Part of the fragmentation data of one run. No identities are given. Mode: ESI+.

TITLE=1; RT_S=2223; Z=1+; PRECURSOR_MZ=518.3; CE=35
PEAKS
184.1 : 999 / 500.4 : 609
$$$$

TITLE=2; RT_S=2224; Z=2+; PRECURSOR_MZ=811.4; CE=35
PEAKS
666.1 : 139 / 680.2 : 557 / 681.0 : 102 / 722.7 : 178 / 728.3 : 48
736.7 : 999 / 737.5 : 253 / 788.2 : 166 / 789.0 : 77 / 801.9 : 54
1065.5 : 65 / 1066.5 : 59 / 1164.5 : 145 / 1165.5 : 149 / 1166.5 : 59
1221.6 : 56 / 1222.6 : 82 / 1223.6 : 56
$$$$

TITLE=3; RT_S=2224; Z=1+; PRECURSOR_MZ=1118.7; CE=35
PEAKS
667.4 : 233 / 795.2 : 200 / 889.1 : 768 / 942.2 : 233 / 989.7 : 207
1039.1 : 114 / 1047.6 : 439 / 1061.7 : 196 / 1075.0 : 999 / 1092.3 : 371
1100.5 : 179
$$$$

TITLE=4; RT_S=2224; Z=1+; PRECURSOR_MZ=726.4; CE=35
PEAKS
220.0 : 125 / 416.6 : 156 / 444.0 : 172 / 448.8 : 258 / 475.8 : 277
494.2 : 134 / 534.2 : 115 / 564.4 : 289 / 608.7 : 477 / 609.4 : 999
652.1 : 145 / 663.0 : 129 / 685.3 : 403 / 696.8 : 140 / 699.4 : 127
703.0 : 240 / 708.7 : 143 / 716.7 : 230
$$$$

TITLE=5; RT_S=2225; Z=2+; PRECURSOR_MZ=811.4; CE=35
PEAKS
666.1 : 109 / 679.8 : 231 / 680.5 : 355 / 722.8 : 102 / 723.5 : 60
727.9 : 54 / 736.7 : 999 / 737.5 : 286 / 787.8 : 54 / 788.6 : 188
793.9 : 85 / 1065.6 : 48 / 1066.6 : 51 / 1164.5 : 124 / 1165.5 : 138
1166.5 : 61 / 1221.6 : 50 / 1222.6 : 53
$$$$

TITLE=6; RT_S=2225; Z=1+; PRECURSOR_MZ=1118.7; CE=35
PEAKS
510.5 : 508 / 765.7 : 418 / 888.0 : 135 / 1100.1 : 999
$$$$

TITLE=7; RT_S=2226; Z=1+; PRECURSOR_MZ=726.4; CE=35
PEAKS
363.9 : 102 / 516.4 : 165 / 543.3 : 230 / 551.3 : 103 / 564.1 : 305
608.4 : 142 / 609.4 : 999 / 611.3 : 87 / 627.3 : 142 / 628.4 : 91
679.1 : 186 / 685.4 : 543 / 690.2 : 119 / 703.5 : 235 / 706.1 : 126
707.5 : 84 / 708.3 : 103 / 709.4 : 363
$$$$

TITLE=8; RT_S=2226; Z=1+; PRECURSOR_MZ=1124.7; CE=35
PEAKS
994.7 : 71 / 995.6 : 56 / 1037.7 : 35 / 1065.6 : 999 / 1066.6 : 831
1095.6 : 33 / 1105.6 : 236 / 1106.6 : 203
$$$$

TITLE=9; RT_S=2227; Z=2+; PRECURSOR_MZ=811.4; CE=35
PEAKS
665.8 : 61 / 666.6 : 140 / 679.8 : 412 / 680.5 : 505 / 722.7 : 219
736.4 : 830 / 737.0 : 999 / 787.8 : 194 / 788.6 : 205 / 793.1 : 93
794.1 : 81 / 802.2 : 65 / 1065.5 : 102 / 1066.5 : 74 / 1164.5 : 254
1165.6 : 137 / 1221.6 : 85 / 1222.6 : 58
$$$$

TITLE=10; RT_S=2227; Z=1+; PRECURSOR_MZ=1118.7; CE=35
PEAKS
312.4 : 122 / 509.8 : 418 / 666.5 : 999 / 668.5 : 387 / 703.7 : 553
946.2 : 254 / 969.5 : 354 / 972.6 : 398 / 1091.8 : 187
$$$$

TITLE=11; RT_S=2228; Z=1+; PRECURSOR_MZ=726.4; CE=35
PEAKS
205.2 : 109 / 222.3 : 120 / 291.1 : 120 / 350.1 : 127 / 369.0 : 174
438.3 : 92 / 492.1 : 149 / 563.9 : 102 / 585.7 : 117 / 595.2 : 159
607.3 : 225 / 608.4 : 587 / 609.3 : 999 / 640.1 : 285 / 685.4 : 186
690.8 : 381 / 707.8 : 363 / 709.5 : 95
$$$$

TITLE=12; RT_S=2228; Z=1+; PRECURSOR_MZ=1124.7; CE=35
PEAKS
994.5 : 56 / 995.6 : 72 / 1038.6 : 41 / 1065.7 : 662 / 1066.7 : 999
1096.7 : 35 / 1105.7 : 146 / 1106.6 : 243
$$$$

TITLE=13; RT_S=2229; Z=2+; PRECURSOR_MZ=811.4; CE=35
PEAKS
666.1 : 86 / 667.0 : 57 / 679.8 : 189 / 680.5 : 566 / 722.8 : 178
728.0 : 94 / 736.7 : 999 / 737.4 : 364 / 788.3 : 213 / 789.1 : 86
793.7 : 163 / 801.8 : 64 / 1065.5 : 78 / 1066.5 : 58 / 1164.5 : 153
1165.6 : 186 / 1166.6 : 64 / 1222.6 : 77
$$$$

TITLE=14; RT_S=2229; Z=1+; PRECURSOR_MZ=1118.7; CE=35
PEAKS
486.4 : 999 / 665.6 : 702 / 757.4 : 326 / 775.8 : 302 / 781.8 : 251
827.4 : 861 / 990.8 : 335 / 1016.4 : 98 / 1051.6 : 656 / 1061.0 : 326
$$$$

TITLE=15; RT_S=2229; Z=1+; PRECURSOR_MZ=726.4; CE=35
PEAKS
293.3 : 53 / 305.2 : 169 / 348.8 : 61 / 364.2 : 62 / 369.3 : 63
445.3 : 58 / 486.2 : 72 / 506.1 : 56 / 609.1 : 999 / 610.0 : 100
646.6 : 81 / 667.2 : 99 / 680.3 : 100 / 681.4 : 159 / 685.4 : 144
693.7 : 143 / 706.8 : 52 / 707.5 : 112
$$$$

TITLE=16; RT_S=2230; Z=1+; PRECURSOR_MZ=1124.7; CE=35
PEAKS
994.6 : 53 / 995.7 : 78 / 1038.6 : 37 / 1065.6 : 746 / 1066.7 : 999
1095.6 : 35 / 1096.6 : 35 / 1105.7 : 150 / 1106.6 : 236
$$$$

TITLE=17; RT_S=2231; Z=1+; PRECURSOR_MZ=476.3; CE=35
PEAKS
261.3 : 59 / 335.3 : 786 / 415.2 : 107 / 458.2 : 999
$$$$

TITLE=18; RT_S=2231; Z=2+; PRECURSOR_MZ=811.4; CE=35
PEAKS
665.8 : 51 / 666.6 : 56 / 679.8 : 126 / 680.5 : 374 / 723.1 : 107
728.2 : 59 / 736.7 : 999 / 737.6 : 188 / 787.9 : 57 / 788.6 : 151
793.4 : 94 / 801.7 : 45 / 1065.5 : 55 / 1066.5 : 61 / 1164.5 : 128
1165.6 : 131 / 1166.6 : 45 / 1222.5 : 55
$$$$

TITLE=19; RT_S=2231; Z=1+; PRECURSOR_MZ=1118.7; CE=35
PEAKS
662.1 : 332 / 836.8 : 999 / 946.4 : 389 / 990.5 : 369 / 1027.0 : 662
1043.8 : 159 / 1059.3 : 539 / 1101.1 : 177
$$$$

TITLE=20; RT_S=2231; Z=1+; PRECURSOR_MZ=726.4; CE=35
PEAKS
307.0 : 48 / 311.6 : 56 / 438.3 : 54 / 517.1 : 46 / 550.2 : 54
608.4 : 273 / 609.4 : 999 / 612.7 : 87 / 659.4 : 83 / 666.5 : 91
671.8 : 63 / 679.0 : 53 / 679.8 : 53 / 685.2 : 122 / 689.6 : 56
703.1 : 145 / 703.8 : 82 / 708.4 : 103
$$$$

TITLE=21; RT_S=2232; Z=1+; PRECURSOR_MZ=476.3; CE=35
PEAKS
261.2 : 52 / 335.3 : 800 / 415.3 : 99 / 458.2 : 999
$$$$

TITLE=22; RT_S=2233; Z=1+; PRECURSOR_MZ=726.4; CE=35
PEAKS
351.2 : 186 / 469.4 : 174 / 478.3 : 99 / 512.1 : 167 / 540.4 : 140
578.8 : 186 / 608.6 : 823 / 609.6 : 999 / 618.8 : 125 / 646.1 : 119
667.2 : 192 / 684.7 : 142 / 685.4 : 818 / 695.5 : 159 / 703.0 : 185
708.0 : 519 / 709.4 : 96 / 726.3 : 127
$$$$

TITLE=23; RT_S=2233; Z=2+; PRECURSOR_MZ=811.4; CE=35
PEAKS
666.2 : 108 / 680.1 : 477 / 681.0 : 94 / 722.7 : 106 / 728.0 : 50
736.7 : 999 / 737.6 : 178 / 788.3 : 200 / 793.2 : 73 / 794.1 : 57
802.1 : 44 / 994.4 : 41 / 1066.5 : 44 / 1164.6 : 117 / 1165.5 : 121
1166.6 : 35 / 1221.6 : 45 / 1222.6 : 62
$$$$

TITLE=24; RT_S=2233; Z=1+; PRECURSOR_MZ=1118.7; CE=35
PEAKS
372.6 : 413 / 662.4 : 326 / 664.5 : 211 / 682.4 : 220 / 794.4 : 520
1099.7 : 999
$$$$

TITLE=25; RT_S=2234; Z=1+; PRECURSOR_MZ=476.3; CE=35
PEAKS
261.3 : 63 / 335.3 : 819 / 415.3 : 103 / 458.2 : 999
$$$$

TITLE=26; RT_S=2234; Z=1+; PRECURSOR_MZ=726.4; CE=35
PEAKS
306.3 : 77 / 384.2 : 39 / 387.4 : 42 / 399.0 : 67 / 454.0 : 103
469.9 : 47 / 486.1 : 76 / 581.7 : 53 / 587.4 : 64 / 608.5 : 485
609.4 : 999 / 638.3 : 74 / 664.0 : 45 / 667.5 : 140 / 685.3 : 314
698.4 : 51 / 703.2 : 82 / 707.9 : 161
$$$$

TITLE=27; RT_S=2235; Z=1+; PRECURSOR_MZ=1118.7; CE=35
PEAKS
391.4 : 198 / 485.6 : 227 / 785.0 : 581 / 795.5 : 244 / 828.6 : 118
1000.7 : 999 / 1054.4 : 622 / 1075.8 : 485 / 1089.4 : 213 / 1100.5 : 798
$$$$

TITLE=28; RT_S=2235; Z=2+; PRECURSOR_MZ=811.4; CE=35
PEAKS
665.9 : 98 / 666.6 : 99 / 679.9 : 245 / 680.5 : 352 / 722.6 : 137
736.3 : 597 / 737.1 : 999 / 788.2 : 209 / 789.0 : 60 / 793.6 : 124
801.9 : 82 / 1065.5 : 102 / 1066.6 : 47 / 1164.5 : 129 / 1165.6 : 145
1166.6 : 47 / 1221.6 : 71 / 1222.5 : 92
$$$$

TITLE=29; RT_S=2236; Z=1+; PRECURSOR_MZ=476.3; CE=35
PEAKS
261.3 : 56 / 335.3 : 728 / 415.2 : 86 / 458.2 : 999
$$$$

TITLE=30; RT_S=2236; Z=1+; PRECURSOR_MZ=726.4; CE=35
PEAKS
419.3 : 167 / 443.0 : 112 / 499.1 : 129 / 528.0 : 218 / 546.4 : 143
608.3 : 333 / 609.3 : 999 / 639.0 : 205 / 651.8 : 238 / 679.4 : 226
680.2 : 114 / 681.4 : 203 / 685.4 : 996 / 693.3 : 216 / 703.1 : 391
707.4 : 224 / 708.5 : 92 / 709.3 : 113
$$$$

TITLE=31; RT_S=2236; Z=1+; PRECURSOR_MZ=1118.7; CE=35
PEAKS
609.3 : 880 / 986.1 : 343 / 1060.1 : 999
$$$$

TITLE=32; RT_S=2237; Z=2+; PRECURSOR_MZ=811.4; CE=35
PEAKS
666.1 : 151 / 679.8 : 205 / 680.5 : 552 / 723.1 : 126 / 728.1 : 86
736.4 : 567 / 737.1 : 999 / 788.3 : 301 / 793.2 : 76 / 793.9 : 76
802.2 : 53 / 1065.4 : 72 / 1066.5 : 80 / 1164.6 : 106 / 1165.5 : 199
1166.6 : 76 / 1221.6 : 68 / 1222.6 : 91
$$$$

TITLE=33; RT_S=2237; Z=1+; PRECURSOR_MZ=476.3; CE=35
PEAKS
261.3 : 37 / 335.3 : 661 / 415.2 : 70 / 458.2 : 999
$$$$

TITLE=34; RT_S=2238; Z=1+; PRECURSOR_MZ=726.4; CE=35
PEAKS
220.4 : 72 / 319.5 : 151 / 411.0 : 95 / 439.5 : 101 / 532.5 : 70
539.3 : 87 / 569.1 : 125 / 586.8 : 84 / 608.6 : 313 / 609.3 : 999
627.4 : 83 / 628.3 : 129 / 685.2 : 306 / 686.2 : 77 / 697.2 : 108
703.0 : 86 / 707.0 : 114 / 708.3 : 300
$$$$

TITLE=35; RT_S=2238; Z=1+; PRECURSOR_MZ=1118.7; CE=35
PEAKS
537.0 : 999 / 635.3 : 202 / 643.1 : 297 / 667.4 : 416 / 797.5 : 529
801.4 : 625 / 920.6 : 997 / 1060.6 : 610 / 1100.6 : 241 / 1104.8 : 377
$$$$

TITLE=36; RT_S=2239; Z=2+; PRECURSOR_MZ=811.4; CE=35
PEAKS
665.7 : 64 / 666.5 : 79 / 680.1 : 484 / 681.0 : 108 / 722.7 : 143
727.6 : 42 / 736.6 : 999 / 737.5 : 173 / 788.2 : 189 / 793.2 : 92
793.9 : 33 / 801.8 : 50 / 1065.5 : 88 / 1066.5 : 43 / 1164.5 : 160
1165.6 : 120 / 1221.5 : 51 / 1222.6 : 48
$$$$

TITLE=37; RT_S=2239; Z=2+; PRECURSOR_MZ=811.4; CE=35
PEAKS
665.8 : 87 / 666.6 : 59 / 680.1 : 515 / 681.0 : 99 / 722.6 : 138
723.7 : 42 / 727.7 : 39 / 736.6 : 999 / 737.5 : 183 / 788.2 : 170
789.0 : 64 / 793.6 : 54 / 1065.4 : 65 / 1066.5 : 54 / 1164.6 : 125
1165.6 : 133 / 1221.5 : 69 / 1222.6 : 50
$$$$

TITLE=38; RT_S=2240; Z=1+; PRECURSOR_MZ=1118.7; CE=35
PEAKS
405.4 : 158 / 608.7 : 713 / 667.2 : 645 / 681.4 : 999 / 682.6 : 429
743.3 : 172 / 748.6 : 863 / 955.5 : 398 / 1073.8 : 264 / 1075.7 : 504
1078.1 : 595 / 1090.0 : 654
$$$$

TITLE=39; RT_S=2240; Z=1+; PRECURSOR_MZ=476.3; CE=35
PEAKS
261.3 : 61 / 335.3 : 759 / 415.2 : 99 / 458.1 : 999
$$$$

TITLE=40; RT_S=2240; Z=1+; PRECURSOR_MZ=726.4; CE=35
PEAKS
251.2 : 120 / 366.5 : 63 / 458.6 : 91 / 482.2 : 207 / 512.2 : 72
534.2 : 126 / 608.1 : 710 / 609.5 : 999 / 648.9 : 60 / 655.4 : 88
668.5 : 116 / 678.3 : 97 / 680.1 : 108 / 685.5 : 300 / 696.6 : 75
708.0 : 556 / 708.7 : 108 / 726.5 : 79
$$$$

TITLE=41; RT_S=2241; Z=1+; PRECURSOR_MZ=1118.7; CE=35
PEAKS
400.1 : 161 / 485.2 : 277 / 517.2 : 164 / 663.2 : 88 / 917.6 : 999
938.3 : 334 / 1090.6 : 488 / 1091.5 : 101 / 1100.4 : 501
$$$$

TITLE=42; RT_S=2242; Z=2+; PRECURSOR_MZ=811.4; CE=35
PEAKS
665.9 : 86 / 666.6 : 120 / 680.2 : 736 / 681.0 : 166 / 722.7 : 192
728.1 : 108 / 736.4 : 538 / 737.1 : 999 / 738.0 : 62 / 788.3 : 231
789.1 : 87 / 793.5 : 108 / 801.8 : 101 / 1066.5 : 90 / 1164.7 : 169
1165.6 : 194 / 1166.6 : 79 / 1222.6 : 87
$$$$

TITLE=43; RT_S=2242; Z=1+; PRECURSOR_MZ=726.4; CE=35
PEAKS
256.4 : 88 / 311.2 : 104 / 312.4 : 76 / 377.9 : 83 / 448.6 : 124
458.3 : 118 / 596.4 : 118 / 608.3 : 309 / 609.4 : 999 / 610.4 : 77
622.4 : 115 / 656.5 : 93 / 665.4 : 139 / 685.4 : 695 / 703.0 : 399
707.5 : 440 / 708.2 : 226 / 719.8 : 77
$$$$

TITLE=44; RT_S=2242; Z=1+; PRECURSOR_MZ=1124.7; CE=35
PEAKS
994.6 : 67 / 995.7 : 74 / 1037.7 : 34 / 1038.6 : 45 / 1065.7 : 970
1066.6 : 999 / 1095.6 : 30 / 1096.8 : 40 / 1105.7 : 235 / 1106.7 : 283
$$$$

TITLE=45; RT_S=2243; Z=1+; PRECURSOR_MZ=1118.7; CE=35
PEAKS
682.1 : 439 / 779.6 : 999 / 794.2 : 895
$$$$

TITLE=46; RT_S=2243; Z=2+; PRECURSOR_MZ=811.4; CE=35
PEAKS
666.1 : 111 / 680.1 : 486 / 681.0 : 95 / 722.6 : 120 / 736.6 : 999
737.4 : 172 / 787.9 : 86 / 788.6 : 126 / 792.8 : 37 / 793.7 : 61
801.6 : 47 / 994.5 : 36 / 1065.5 : 67 / 1066.5 : 43 / 1164.6 : 156
1165.6 : 106 / 1221.6 : 67 / 1222.6 : 47
$$$$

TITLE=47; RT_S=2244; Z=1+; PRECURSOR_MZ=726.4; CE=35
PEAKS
263.4 : 81 / 399.0 : 67 / 473.9 : 130 / 491.3 : 102 / 492.1 : 72
595.3 : 187 / 607.5 : 99 / 608.4 : 378 / 609.3 : 999 / 610.4 : 171
611.2 : 87 / 634.6 : 143 / 651.1 : 77 / 654.5 : 130 / 684.8 : 102
685.6 : 371 / 703.3 : 146 / 706.6 : 69
$$$$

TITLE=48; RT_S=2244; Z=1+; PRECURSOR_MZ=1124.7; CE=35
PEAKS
994.5 : 64 / 995.6 : 77 / 1038.6 : 33 / 1065.6 : 755 / 1066.6 : 999
1096.7 : 36 / 1105.7 : 153 / 1106.6 : 287
$$$$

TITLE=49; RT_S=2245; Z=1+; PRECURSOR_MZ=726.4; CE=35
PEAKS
261.5 : 88 / 347.2 : 70 / 415.2 : 98 / 427.0 : 80 / 436.4 : 111
487.4 : 124 / 499.1 : 127 / 551.4 : 127 / 564.4 : 87 / 572.2 : 220
595.5 : 73 / 608.1 : 330 / 609.2 : 999 / 652.1 : 176 / 672.7 : 90
685.4 : 407 / 703.2 : 89 / 708.5 : 208
$$$$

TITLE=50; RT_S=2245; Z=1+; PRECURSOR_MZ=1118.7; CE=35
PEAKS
628.2 : 909 / 634.4 : 701 / 692.2 : 337 / 770.4 : 840 / 957.8 : 912
987.5 : 999
$$$$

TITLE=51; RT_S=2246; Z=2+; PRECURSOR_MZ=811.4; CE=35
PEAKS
666.1 : 128 / 679.8 : 254 / 680.5 : 292 / 722.7 : 121 / 727.9 : 46
736.6 : 999 / 737.5 : 236 / 787.8 : 65 / 788.7 : 174 / 793.4 : 49
794.1 : 47 / 801.7 : 53 / 994.5 : 41 / 1065.5 : 71 / 1164.6 : 165
1165.6 : 114 / 1221.5 : 51 / 1222.6 : 56
$$$$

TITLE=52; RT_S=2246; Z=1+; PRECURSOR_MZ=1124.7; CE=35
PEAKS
994.6 : 60 / 995.7 : 73 / 1038.6 : 38 / 1065.7 : 760 / 1066.7 : 999
1096.7 : 32 / 1105.6 : 165 / 1106.7 : 252
$$$$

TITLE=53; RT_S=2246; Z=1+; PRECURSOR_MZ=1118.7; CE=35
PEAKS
504.4 : 218 / 617.4 : 362 / 665.9 : 178 / 667.3 : 999 / 744.2 : 76
$$$$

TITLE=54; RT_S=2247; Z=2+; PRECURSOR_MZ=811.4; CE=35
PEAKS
666.1 : 130 / 679.8 : 190 / 680.5 : 473 / 722.7 : 119 / 727.8 : 50
736.7 : 999 / 737.4 : 236 / 788.3 : 170 / 789.1 : 51 / 793.7 : 121
801.8 : 50 / 1065.5 : 63 / 1066.5 : 58 / 1164.6 : 156 / 1165.6 : 149
1166.6 : 59 / 1221.6 : 51 / 1222.6 : 82
$$$$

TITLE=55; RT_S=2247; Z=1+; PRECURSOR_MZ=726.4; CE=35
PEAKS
370.4 : 182 / 395.2 : 106 / 456.2 : 236 / 458.2 : 105 / 462.9 : 105
465.3 : 206 / 494.4 : 125 / 547.2 : 95 / 584.1 : 170 / 599.1 : 243
608.5 : 802 / 609.3 : 999 / 666.9 : 107 / 668.5 : 143 / 679.5 : 139
683.4 : 115 / 685.5 : 754 / 708.2 : 489
$$$$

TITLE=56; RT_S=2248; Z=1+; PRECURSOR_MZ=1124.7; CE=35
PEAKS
994.5 : 67 / 995.6 : 78 / 1037.7 : 47 / 1038.7 : 34 / 1065.6 : 959
1066.6 : 999 / 1095.7 : 44 / 1096.6 : 35 / 1105.7 : 216 / 1106.7 : 246
$$$$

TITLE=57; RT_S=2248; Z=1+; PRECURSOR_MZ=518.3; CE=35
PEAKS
184.1 : 330 / 500.3 : 999
$$$$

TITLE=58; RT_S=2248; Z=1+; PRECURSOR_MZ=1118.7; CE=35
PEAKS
339.3 : 600 / 453.1 : 379 / 648.5 : 290 / 667.3 : 557 / 795.8 : 677
907.8 : 999 / 908.6 : 674 / 1074.1 : 496 / 1075.7 : 280 / 1100.6 : 698
$$$$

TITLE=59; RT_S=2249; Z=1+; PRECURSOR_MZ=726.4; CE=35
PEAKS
312.4 : 71 / 433.1 : 151 / 457.6 : 126 / 472.3 : 189 / 502.3 : 111
503.1 : 71 / 560.4 : 220 / 608.6 : 643 / 609.3 : 999 / 632.9 : 66
637.3 : 142 / 654.0 : 128 / 684.5 : 185 / 685.3 : 269 / 694.2 : 118
703.5 : 138 / 707.4 : 225 / 708.6 : 223
$$$$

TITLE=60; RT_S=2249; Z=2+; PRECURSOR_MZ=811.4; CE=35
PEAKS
666.2 : 127 / 680.1 : 541 / 680.9 : 94 / 722.4 : 57 / 723.1 : 118
736.7 : 999 / 737.5 : 229 / 787.9 : 89 / 788.6 : 124 / 793.3 : 45
793.9 : 102 / 801.7 : 49 / 1065.5 : 75 / 1066.5 : 54 / 1164.6 : 138
1165.6 : 145 / 1221.5 : 66 / 1222.6 : 55
$$$$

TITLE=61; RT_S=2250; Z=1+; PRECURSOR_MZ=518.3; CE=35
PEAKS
184.1 : 350 / 500.3 : 999
$$$$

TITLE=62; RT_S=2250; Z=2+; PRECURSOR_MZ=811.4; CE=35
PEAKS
665.9 : 78 / 666.6 : 58 / 680.1 : 482 / 681.0 : 94 / 722.6 : 104
727.6 : 39 / 736.6 : 999 / 737.4 : 166 / 788.1 : 170 / 789.0 : 42
793.1 : 70 / 801.8 : 56 / 1065.5 : 56 / 1066.6 : 48 / 1164.5 : 141
1165.5 : 119 / 1221.6 : 53 / 1222.5 : 44
$$$$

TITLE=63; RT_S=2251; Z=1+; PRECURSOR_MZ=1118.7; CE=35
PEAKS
608.7 : 999 / 663.3 : 527 / 900.8 : 663
$$$$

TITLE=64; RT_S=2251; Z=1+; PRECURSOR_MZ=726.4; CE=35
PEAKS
391.2 : 94 / 472.3 : 78 / 524.8 : 199 / 583.0 : 206 / 587.4 : 53
607.0 : 65 / 608.3 : 797 / 609.3 : 999 / 639.7 : 94 / 653.3 : 62
671.7 : 78 / 685.3 : 186 / 689.4 : 85 / 691.8 : 186 / 696.5 : 104
702.3 : 173 / 708.2 : 380 / 711.3 : 117
$$$$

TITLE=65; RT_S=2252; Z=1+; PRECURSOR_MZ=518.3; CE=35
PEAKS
184.1 : 369 / 500.3 : 999
$$$$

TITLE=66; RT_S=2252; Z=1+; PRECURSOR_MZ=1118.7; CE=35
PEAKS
484.8 : 286 / 583.3 : 221 / 987.9 : 412 / 1060.2 : 399 / 1071.3 : 999
1100.5 : 717
$$$$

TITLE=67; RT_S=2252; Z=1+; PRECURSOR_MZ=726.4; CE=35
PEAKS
371.2 : 95 / 415.6 : 62 / 421.3 : 165 / 423.5 : 89 / 472.5 : 97
479.1 : 88 / 527.3 : 84 / 572.3 : 41 / 608.3 : 999 / 609.3 : 557
657.1 : 40 / 666.0 : 152 / 667.1 : 119 / 685.3 : 174 / 694.2 : 102
707.1 : 40 / 708.4 : 88 / 726.5 : 64
$$$$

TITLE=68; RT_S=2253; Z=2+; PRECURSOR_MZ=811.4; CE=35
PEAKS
666.2 : 194 / 667.0 : 74 / 680.1 : 750 / 681.1 : 176 / 722.7 : 206
736.4 : 818 / 737.1 : 999 / 788.2 : 268 / 789.0 : 111 / 793.2 : 109
793.9 : 92 / 1065.5 : 101 / 1066.5 : 83 / 1164.5 : 215 / 1165.6 : 206
1166.6 : 66 / 1221.7 : 84 / 1222.6 : 81
$$$$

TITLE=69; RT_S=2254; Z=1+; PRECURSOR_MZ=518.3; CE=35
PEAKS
184.1 : 377 / 500.3 : 999
$$$$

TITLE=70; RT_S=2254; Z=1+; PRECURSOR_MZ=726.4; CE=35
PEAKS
297.0 : 310 / 331.5 : 192 / 385.1 : 117 / 413.3 : 183 / 440.3 : 167
518.4 : 273 / 529.2 : 161 / 551.1 : 149 / 562.8 : 164 / 572.3 : 201
607.3 : 371 / 608.3 : 999 / 609.4 : 889 / 685.4 : 778 / 702.8 : 131
707.9 : 343 / 708.8 : 306 / 718.5 : 195
$$$$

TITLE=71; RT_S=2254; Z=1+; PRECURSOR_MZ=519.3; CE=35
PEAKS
184.1 : 266 / 185.2 : 77 / 501.3 : 999
$$$$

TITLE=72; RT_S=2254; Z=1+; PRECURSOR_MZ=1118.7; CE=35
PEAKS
724.9 : 202 / 763.4 : 999 / 768.3 : 167 / 866.7 : 698 / 929.5 : 510
961.7 : 606 / 1034.1 : 393 / 1059.8 : 179 / 1089.6 : 263 / 1091.3 : 276
$$$$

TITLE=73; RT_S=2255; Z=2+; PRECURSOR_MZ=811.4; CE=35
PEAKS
666.1 : 150 / 680.1 : 570 / 681.0 : 121 / 722.8 : 135 / 727.8 : 44
736.3 : 428 / 737.0 : 999 / 737.9 : 60 / 788.6 : 208 / 793.1 : 60
793.8 : 48 / 801.9 : 63 / 1065.4 : 63 / 1066.5 : 80 / 1164.6 : 121
1165.6 : 170 / 1166.6 : 58 / 1222.5 : 81
$$$$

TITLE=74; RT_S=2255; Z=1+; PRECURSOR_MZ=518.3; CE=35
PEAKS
184.1 : 360 / 500.3 : 999
$$$$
